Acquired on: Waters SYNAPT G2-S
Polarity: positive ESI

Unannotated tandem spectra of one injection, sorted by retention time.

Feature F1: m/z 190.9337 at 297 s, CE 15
159.089:423 152.905:442 146.892:442 132.905:307 131.087:288 129.070:403 128.047:807 122.061:941 121.102:376 121.064:999 113.030:902

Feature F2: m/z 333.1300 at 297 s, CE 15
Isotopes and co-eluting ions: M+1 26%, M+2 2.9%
295.091:318 277.015:373 251.835:307 249.825:571 241.201:373 231.947:999 225.059:307 219.838:604 217.840:395 201.962:338 188.880:351 166.979:384 157.105:318 138.960:856 132.083:307 128.063:702 121.067:318 107.053:450

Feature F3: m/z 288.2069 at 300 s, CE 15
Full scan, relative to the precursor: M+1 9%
288.209:438 288.203:415 273.053:200 255.127:173 228.130:783 226.121:416 212.873:313 201.005:286 179.146:243 168.885:221 165.069:211 152.060:345 145.107:344 144.103:999 119.090:167 111.892:173 107.088:189 105.070:211

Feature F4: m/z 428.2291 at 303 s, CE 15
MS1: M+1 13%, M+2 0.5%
428.229:999 361.153:49 337.656:32 296.302:34 281.118:36 269.139:25 255.162:37 255.153:56 253.146:27 253.142:29 191.101:30 181.168:26 181.079:39 163.967:35 163.064:28 151.075:39 138.069:35 126.970:30

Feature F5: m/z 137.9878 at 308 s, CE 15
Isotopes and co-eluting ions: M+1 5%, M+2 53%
120.364:482 115.055:999

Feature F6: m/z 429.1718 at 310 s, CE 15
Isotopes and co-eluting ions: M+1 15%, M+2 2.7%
409.500:74 406.067:88 390.029:85 368.819:60 356.310:79 349.727:80 306.194:113 301.245:59 260.903:82 254.146:74 253.140:999 253.081:76 237.098:84 228.981:82 216.859:84 152.965:65 143.089:68 112.978:57

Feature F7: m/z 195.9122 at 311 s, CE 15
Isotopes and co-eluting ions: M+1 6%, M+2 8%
180.084:378 168.081:690 158.961:999 155.082:523 155.070:357 154.068:425 135.900:380 135.077:500 117.968:452 116.927:547 113.966:690

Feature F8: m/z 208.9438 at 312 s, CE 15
202.939:151 192.103:260 179.088:144 179.082:162 169.904:201 167.917:226 155.118:411 151.042:193 150.918:210 150.091:159 149.903:242 149.060:176 144.012:151 138.965:260 134.068:201 132.903:999 120.058:386 104.961:251

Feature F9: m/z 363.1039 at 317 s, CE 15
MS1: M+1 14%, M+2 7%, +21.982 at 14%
343.148:405 312.116:999 308.866:391 303.104:550 289.836:463 266.841:376 257.169:420 250.840:376 244.821:391 232.131:391 225.890:550 196.122:637 195.097:463 181.066:420 173.065:447 166.933:521 133.067:463 125.909:405

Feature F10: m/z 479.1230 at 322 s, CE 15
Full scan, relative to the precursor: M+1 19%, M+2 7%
479.126:278 436.508:52 430.764:56 412.305:64 369.020:48 339.965:48 321.867:51 304.094:224 303.099:151 303.089:999 291.099:72 285.080:83 189.021:71 177.020:49 175.101:61 165.023:208 153.022:251 121.143:50

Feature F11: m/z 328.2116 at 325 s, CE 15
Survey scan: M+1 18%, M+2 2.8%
313.178:78 290.993:86 277.163:71 250.839:64 249.830:90 245.896:302 242.924:64 229.878:98 228.885:175 227.882:282 222.102:78 213.880:76 211.871:239 211.865:102 210.873:226 209.874:999 192.869:67 104.050:76

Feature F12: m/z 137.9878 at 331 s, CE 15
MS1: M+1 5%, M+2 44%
137.106:874 137.096:999

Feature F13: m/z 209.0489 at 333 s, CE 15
207.029:365 189.868:198 187.044:166 182.105:174 172.868:190 165.071:285 159.049:159 158.066:127 152.061:230 150.915:587 149.907:912 145.036:159 139.122:131 134.906:119 133.901:174 132.906:999 109.982:135 105.068:278

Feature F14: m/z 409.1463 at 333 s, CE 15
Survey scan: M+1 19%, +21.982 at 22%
351.254:206 347.200:140 327.797:263 288.114:185 283.123:210 281.078:132 269.019:197 256.181:169 236.139:243 235.130:555 235.118:152 234.113:275 233.117:999 221.048:144 206.108:247 199.041:169 199.006:136 173.060:201

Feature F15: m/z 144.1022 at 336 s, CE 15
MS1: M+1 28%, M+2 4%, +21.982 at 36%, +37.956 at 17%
144.102:999 129.072:242 119.088:387 115.053:322

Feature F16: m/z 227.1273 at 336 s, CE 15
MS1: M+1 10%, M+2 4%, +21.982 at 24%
202.010:371 197.060:618 187.003:474 169.098:360 159.117:340 159.079:422 151.007:196 150.915:319 149.905:700 138.034:381 132.903:999 131.060:237 130.901:391 128.063:244 120.081:276 116.057:525 115.054:278 114.092:196

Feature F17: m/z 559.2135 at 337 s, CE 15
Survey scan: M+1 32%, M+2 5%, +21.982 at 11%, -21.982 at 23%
559.217:659 538.191:503 528.142:748 481.279:444 472.904:491 427.293:503 385.152:550 384.181:526 383.186:999 381.155:398 342.121:526 335.292:398 327.068:503 314.044:386 285.065:374 267.077:433 192.100:398 155.952:573

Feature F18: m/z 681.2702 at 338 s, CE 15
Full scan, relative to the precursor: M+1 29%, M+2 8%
681.269:489 363.078:35 362.076:131 361.074:999 203.054:54 185.042:29 119.011:78

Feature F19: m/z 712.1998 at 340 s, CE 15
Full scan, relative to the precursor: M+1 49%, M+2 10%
700.733:462 550.154:819 509.988:889 447.129:593 434.139:441 431.363:522 425.694:652 416.127:999 392.003:439 376.798:474 373.412:949 358.125:462 275.990:640 224.895:605 186.969:830 178.143:510 175.965:439 141.066:510

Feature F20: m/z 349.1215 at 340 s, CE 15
333.275:999 312.128:329 291.084:634 286.204:719 272.989:414 239.139:329 233.968:414 206.090:341 200.840:402 199.152:609 183.118:329 152.105:317 144.056:400 143.084:326 124.902:317 121.013:938 111.044:865 110.974:353

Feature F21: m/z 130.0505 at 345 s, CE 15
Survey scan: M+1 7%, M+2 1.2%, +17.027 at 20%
127.058:999

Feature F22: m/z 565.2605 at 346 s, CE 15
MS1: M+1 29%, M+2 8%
565.260:311 404.297:21 390.234:197 389.230:999 371.216:26

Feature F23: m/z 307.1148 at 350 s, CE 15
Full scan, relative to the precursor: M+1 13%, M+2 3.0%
250.902:90 237.092:93 227.885:306 225.089:105 210.885:191 210.871:242 209.874:999 209.066:104 201.086:83 181.063:78 178.878:78 149.067:94 147.043:104 145.103:183 143.085:177 107.049:86 105.069:121 102.946:76

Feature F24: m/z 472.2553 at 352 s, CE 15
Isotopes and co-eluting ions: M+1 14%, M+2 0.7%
403.803:98 381.104:89 379.176:98 359.159:267 356.105:84 355.399:89 336.190:96 299.690:143 299.160:147 299.091:114 298.173:105 297.167:999 279.160:85 262.060:103 226.118:143 225.073:86 189.092:84 145.099:86

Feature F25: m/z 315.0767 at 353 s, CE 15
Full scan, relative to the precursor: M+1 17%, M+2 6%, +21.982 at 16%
296.208:724 285.188:671 239.183:593 199.150:593 181.097:808 169.104:801 159.120:707 155.087:680 145.102:779 139.007:538 135.119:593 133.104:626 133.062:527 130.067:768 129.068:790 126.066:582 119.085:999 118.074:734

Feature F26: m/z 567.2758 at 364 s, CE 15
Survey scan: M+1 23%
567.276:559 562.931:135 547.787:85 546.273:174 527.320:190 526.314:710 510.356:93 492.094:93 413.870:84 395.110:84 394.224:154 392.243:162 391.700:75 391.245:999 373.237:117 337.258:89 153.055:80 145.099:124

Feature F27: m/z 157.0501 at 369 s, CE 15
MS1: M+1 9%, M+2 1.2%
144.097:476 143.084:333 143.079:420 141.070:522 131.048:707 131.018:400 130.074:430 129.072:630 129.063:507 128.060:476 127.056:492 117.070:292 116.060:999 115.963:261 115.055:307 104.089:507

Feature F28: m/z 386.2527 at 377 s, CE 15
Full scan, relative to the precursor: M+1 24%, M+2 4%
386.254:787 351.172:450 285.204:599 285.043:562 273.125:524 239.119:562 239.077:737 225.053:624 201.039:462 196.107:500 185.132:637 160.072:437 159.119:587 149.096:536 133.100:500 131.069:575 121.065:500 105.070:999

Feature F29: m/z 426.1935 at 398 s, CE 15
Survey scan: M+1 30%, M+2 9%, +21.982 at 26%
335.239:599 331.127:729 253.174:539 253.143:579 251.162:859 231.141:529 227.067:629 209.910:559 205.056:529 197.135:500 186.138:490 185.097:480 172.089:669 122.085:470 120.080:699 119.085:999 117.073:619 107.089:574

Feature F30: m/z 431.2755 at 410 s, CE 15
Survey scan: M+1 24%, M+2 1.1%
348.148:523 337.254:439 308.756:681 298.085:850 200.150:663 199.148:999 187.151:537 175.147:607 171.121:719 161.096:448 159.117:514 156.091:424 155.086:778 145.100:625 142.077:420 119.087:476 109.103:532 103.904:439

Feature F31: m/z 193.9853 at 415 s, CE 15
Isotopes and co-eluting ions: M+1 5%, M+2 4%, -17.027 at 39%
182.107:912 181.062:413 167.036:391 149.898:586 145.950:668 144.088:348 138.955:565 137.061:999 135.045:999 119.085:500 113.940:630 110.073:456

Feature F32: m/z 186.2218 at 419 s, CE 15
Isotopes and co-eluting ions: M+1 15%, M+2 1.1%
186.225:653 183.066:108 175.112:256 172.089:176 170.074:163 157.105:186 141.072:124 139.055:163 133.103:131 129.072:170 128.060:434 126.049:124 119.085:619 115.053:395 109.052:999 108.069:194 108.048:121 108.044:282

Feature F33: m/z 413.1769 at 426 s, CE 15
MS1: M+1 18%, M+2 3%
404.348:538 397.306:999 381.311:584 281.195:507 269.318:522 215.180:738 213.160:804 210.141:507 185.134:630 169.012:569 163.109:584 160.123:645 159.115:645 157.105:569 145.101:599 130.077:722 115.054:476 107.083:553

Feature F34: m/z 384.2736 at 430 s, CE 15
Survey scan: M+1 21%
366.294:999 305.124:725 301.107:529 264.187:588 252.140:607 252.080:470 243.801:529 243.214:470 238.980:607 227.117:920 204.830:529 173.098:725 163.146:960 151.088:544 147.117:509 109.990:467 108.065:568 105.070:509

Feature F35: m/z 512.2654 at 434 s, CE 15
472.293:25 471.298:30 471.287:57 470.287:95 470.278:25 468.241:30 408.267:23 376.264:27 339.247:25 338.238:177 337.235:999 321.258:35 133.103:24

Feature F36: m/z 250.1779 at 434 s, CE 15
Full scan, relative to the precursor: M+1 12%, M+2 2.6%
229.094:272 207.126:257 194.904:332 167.920:686 167.914:283 164.984:189 161.907:211 153.024:264 149.908:999 143.076:248 132.904:959 128.059:272 127.056:287 124.939:218 121.099:189 119.084:294 118.077:287 110.073:196

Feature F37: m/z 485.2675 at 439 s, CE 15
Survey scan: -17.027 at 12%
485.271:53 453.317:34 426.189:112 365.146:90 365.140:50 324.161:74 313.213:39 253.202:52 239.176:41 195.120:39 183.119:41 163.117:145 162.113:999 161.092:54 135.116:36 105.073:43 103.039:152 102.090:34

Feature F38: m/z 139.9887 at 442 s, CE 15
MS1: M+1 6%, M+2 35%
137.357:999 124.518:255

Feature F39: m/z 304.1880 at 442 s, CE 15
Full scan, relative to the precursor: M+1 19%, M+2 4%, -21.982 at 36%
287.106:723 245.069:827 232.167:827 228.101:896 215.870:999 211.871:964 209.878:930 205.154:723 202.161:964 185.885:964 183.070:896 180.104:723 151.123:999 145.030:689 140.053:689 132.056:680 115.054:792 105.071:827

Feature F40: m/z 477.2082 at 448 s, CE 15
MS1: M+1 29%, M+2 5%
450.199:195 439.306:291 439.299:126 438.302:768 438.291:999 367.188:154 353.938:127 343.221:122 321.136:122 304.227:131 269.095:136 233.193:127 233.150:127 197.098:149 189.092:121 131.083:149 112.925:299 103.890:172

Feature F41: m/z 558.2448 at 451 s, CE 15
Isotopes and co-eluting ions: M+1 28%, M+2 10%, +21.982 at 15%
558.246:100 511.610:166 475.125:87 471.274:136 461.277:100 460.287:234 460.276:95 439.304:353 439.291:118 438.294:999 409.753:124 375.679:262 371.237:100 371.165:166 255.174:130 181.011:102 142.940:234 142.936:198

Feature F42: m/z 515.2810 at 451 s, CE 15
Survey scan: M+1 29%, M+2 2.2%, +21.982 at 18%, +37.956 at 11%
413.157:389 359.166:263 341.245:294 341.208:673 341.116:305 340.237:263 339.193:315 330.781:263 325.023:999 321.696:252 303.131:326 291.000:273 210.827:315 205.119:294 187.004:358 182.063:337 142.940:671 140.964:410

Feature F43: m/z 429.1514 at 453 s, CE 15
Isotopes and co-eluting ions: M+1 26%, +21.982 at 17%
429.153:999 414.300:749 403.097:692 326.807:692 320.813:577 243.174:442 233.962:577 224.150:500 209.131:461 185.129:557 173.134:480 167.080:485 165.072:538 159.843:903 158.963:500 147.120:461 126.130:711 123.950:692

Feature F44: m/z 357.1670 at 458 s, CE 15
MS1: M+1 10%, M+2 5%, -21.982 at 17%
357.166:999 351.778:263 349.066:272 342.337:263 341.142:372 299.130:209 282.927:336 255.080:300 250.067:254 242.050:254 229.124:217 208.085:300 206.853:336 194.117:180 193.095:272 173.030:300 160.081:180 122.974:300

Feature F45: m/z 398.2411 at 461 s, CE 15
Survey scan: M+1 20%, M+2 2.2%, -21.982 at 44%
398.241:999

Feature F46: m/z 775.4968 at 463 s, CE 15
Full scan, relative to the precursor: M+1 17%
694.487:200 647.814:172 637.331:157 615.484:179 608.369:143 554.669:179 520.278:222 400.246:257 399.256:201 399.246:862 399.240:999 398.252:476 398.240:862 354.269:193 346.844:264 324.859:150 316.876:250 158.041:200

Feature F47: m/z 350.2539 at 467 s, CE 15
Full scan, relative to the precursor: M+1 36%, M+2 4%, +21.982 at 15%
319.056:446 311.127:533 300.178:248 249.930:260 243.104:210 174.891:384 171.117:322 169.053:223 143.089:284 117.093:223 116.095:371 115.093:999

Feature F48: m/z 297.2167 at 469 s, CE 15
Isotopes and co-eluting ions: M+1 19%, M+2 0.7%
291.955:545 288.903:872 264.843:745 249.838:854 248.109:581 247.986:636 233.034:543 225.164:490 223.127:999 192.811:890 185.878:854 178.927:817 176.104:618 169.086:617 165.069:708 157.141:509 148.086:669 137.099:599

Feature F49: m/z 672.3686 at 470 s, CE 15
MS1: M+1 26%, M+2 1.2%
628.992:475 588.301:655 579.351:426 572.441:655 552.430:999 535.052:426 532.563:524 519.223:491 484.162:590 471.195:557 452.017:540 447.915:398 440.241:426 395.381:393 374.253:540 283.748:426 247.023:410 186.233:410

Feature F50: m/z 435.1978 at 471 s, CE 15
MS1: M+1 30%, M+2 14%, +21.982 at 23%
420.809:360 394.962:437 386.258:797 367.230:539 334.805:565 333.785:771 309.152:514 303.122:797 283.971:617 271.073:797 259.169:462 223.074:462 189.044:565 165.924:925 115.058:874 105.068:999

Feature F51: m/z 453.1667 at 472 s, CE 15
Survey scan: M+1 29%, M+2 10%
453.163:999 419.651:229 418.139:162 414.507:170 411.821:178 365.039:241 340.402:162 326.317:138 321.654:178 318.310:205 309.225:154 304.086:186 281.149:931 273.144:154 213.152:146 201.869:146 118.966:162 115.121:154

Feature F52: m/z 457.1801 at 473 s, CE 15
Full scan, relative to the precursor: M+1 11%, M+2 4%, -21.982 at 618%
390.727:252 356.168:189 318.765:270 303.801:189 302.200:396 297.367:207 281.148:999 270.217:189 262.991:216 253.130:180 246.841:234 232.981:198 231.013:216 212.081:243 169.047:387 162.067:234 133.104:171 102.968:306

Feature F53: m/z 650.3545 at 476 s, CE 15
589.244:640 511.343:897 497.677:589 491.165:973 476.245:512 475.667:512 448.132:768 430.343:487 408.786:487 403.799:999 399.187:922 342.183:563 338.366:538 331.182:948 312.133:871 270.103:692 220.211:563 154.122:512

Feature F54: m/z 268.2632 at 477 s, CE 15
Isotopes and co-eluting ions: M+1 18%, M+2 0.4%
268.265:999 253.016:334 252.093:358 239.890:442 237.143:466 229.214:322 206.776:310 198.099:358 196.092:430 189.053:287 183.168:370 160.116:406 158.800:286 157.105:370 156.894:287 147.898:299 136.084:633 114.141:382

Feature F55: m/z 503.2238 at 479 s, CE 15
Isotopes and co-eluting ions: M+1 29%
503.224:105 385.174:49 372.382:59 352.233:59 342.720:62 329.208:59 328.198:177 327.282:87 327.254:72 327.193:999 317.992:100 256.998:54 242.081:54 171.075:49 169.103:100 141.978:77 120.873:49 111.925:100

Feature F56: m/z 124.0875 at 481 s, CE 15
114.689:999

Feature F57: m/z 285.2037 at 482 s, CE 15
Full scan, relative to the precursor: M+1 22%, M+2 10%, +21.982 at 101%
285.204:372 261.926:534 217.051:604 215.892:604 209.874:395 202.867:441 186.138:720 165.070:349 161.036:349 153.066:511 149.112:813 149.091:441 133.101:999 130.943:349 107.089:505 107.085:719 106.088:368 100.957:372

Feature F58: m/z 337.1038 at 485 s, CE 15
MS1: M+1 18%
337.100:745 311.134:721 303.334:906 291.802:518 286.245:999 285.957:518 283.201:740 272.885:777 262.949:537 256.301:554 220.783:500 210.883:647 200.868:574 194.891:906 179.055:629 133.827:537 109.098:796 107.865:943

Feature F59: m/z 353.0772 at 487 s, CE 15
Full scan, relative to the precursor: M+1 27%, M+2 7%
339.274:359 337.246:213 319.238:786 315.110:213 307.100:213 296.293:999 294.317:180 230.140:225 213.165:213 203.141:236 186.149:270 185.060:225 183.120:225 181.085:561 167.891:281 164.871:202 161.134:404 105.070:449

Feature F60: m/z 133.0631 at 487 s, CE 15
127.636:454 126.959:999 100.958:696

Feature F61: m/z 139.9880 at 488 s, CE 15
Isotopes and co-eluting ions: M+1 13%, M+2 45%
124.060:999 120.997:839 109.962:999 100.957:599

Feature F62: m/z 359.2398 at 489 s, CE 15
359.239:999 353.771:8 344.811:6 331.000:8 313.143:5 310.677:9 283.003:6 281.863:5 226.090:9 216.940:6 172.990:6 163.102:7

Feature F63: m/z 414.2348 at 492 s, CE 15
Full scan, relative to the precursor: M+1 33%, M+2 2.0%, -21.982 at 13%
414.234:999 407.107:113 392.284:140 379.701:100 367.954:100 341.312:116 313.906:89 313.288:102 277.259:110 264.921:127 262.011:105 211.061:172 193.195:102 192.828:232 184.175:108 143.179:92 113.016:137 105.034:113

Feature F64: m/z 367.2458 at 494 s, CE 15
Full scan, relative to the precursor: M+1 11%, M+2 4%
367.249:263 350.050:315 329.253:245 327.194:543 322.235:333 321.244:421 320.048:543 291.010:648 288.851:579 284.950:263 268.264:999 205.045:666 201.150:333 131.049:719

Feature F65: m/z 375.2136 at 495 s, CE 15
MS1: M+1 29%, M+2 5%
357.107:624 319.182:999 255.225:718 189.938:656

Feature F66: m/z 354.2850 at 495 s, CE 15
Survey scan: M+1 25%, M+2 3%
295.122:860 230.162:555 230.140:472 213.164:999 147.077:888 106.086:389

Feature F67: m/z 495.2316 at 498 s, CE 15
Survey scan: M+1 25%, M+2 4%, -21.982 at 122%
495.228:999 477.228:132 445.167:264 436.200:264 416.124:148 385.154:140 382.056:148 377.264:157 368.774:404 361.234:132 358.317:165 262.886:264 194.868:132 180.893:280 158.103:256

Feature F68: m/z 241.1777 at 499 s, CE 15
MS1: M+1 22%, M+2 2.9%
228.101:400 211.087:380 200.119:619 181.097:559 180.099:440 157.096:739 154.965:460 150.088:400 137.107:999

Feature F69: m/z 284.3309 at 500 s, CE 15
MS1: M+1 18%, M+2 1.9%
284.331:999 280.059:29 275.815:33 272.178:24 266.315:23 257.008:23 247.810:24 245.180:28 237.115:24 215.886:26 185.038:27 174.820:24 155.916:22 148.119:24 147.831:28 130.049:22 128.030:27 100.972:34

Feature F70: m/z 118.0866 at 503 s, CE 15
118.090:503 118.086:999

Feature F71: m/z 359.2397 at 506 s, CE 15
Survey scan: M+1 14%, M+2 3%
359.238:999 337.178:51 323.953:51 321.131:66 304.366:150 298.886:54 283.194:78 277.098:63 240.269:60 220.181:114 189.050:69 181.112:54 152.985:45 119.087:209 117.067:57 115.056:51 104.066:45

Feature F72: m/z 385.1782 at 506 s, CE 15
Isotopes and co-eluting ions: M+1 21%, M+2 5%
385.175:999 380.756:565 373.182:391 358.405:608 345.202:478 345.166:348 344.134:478 321.968:434 287.872:326 285.836:717 280.218:348 213.015:543 162.915:304 143.039:608 132.104:565 110.058:326

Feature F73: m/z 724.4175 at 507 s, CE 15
724.420:999 626.506:26 625.349:23 582.683:29 550.126:41 541.544:35 537.768:27 485.229:27 373.850:56 370.938:27 368.882:40 360.866:23 357.148:26 344.751:26 326.982:31 284.083:31 264.106:23 227.201:119

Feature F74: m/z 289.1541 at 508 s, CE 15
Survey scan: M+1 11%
289.156:920 281.851:823 279.126:901 270.053:646 260.056:881 247.928:764 247.029:881 233.155:783 217.025:705 211.059:862 192.862:627 181.777:646 175.023:979 165.862:685 156.032:627 151.128:685 139.148:999 131.073:725
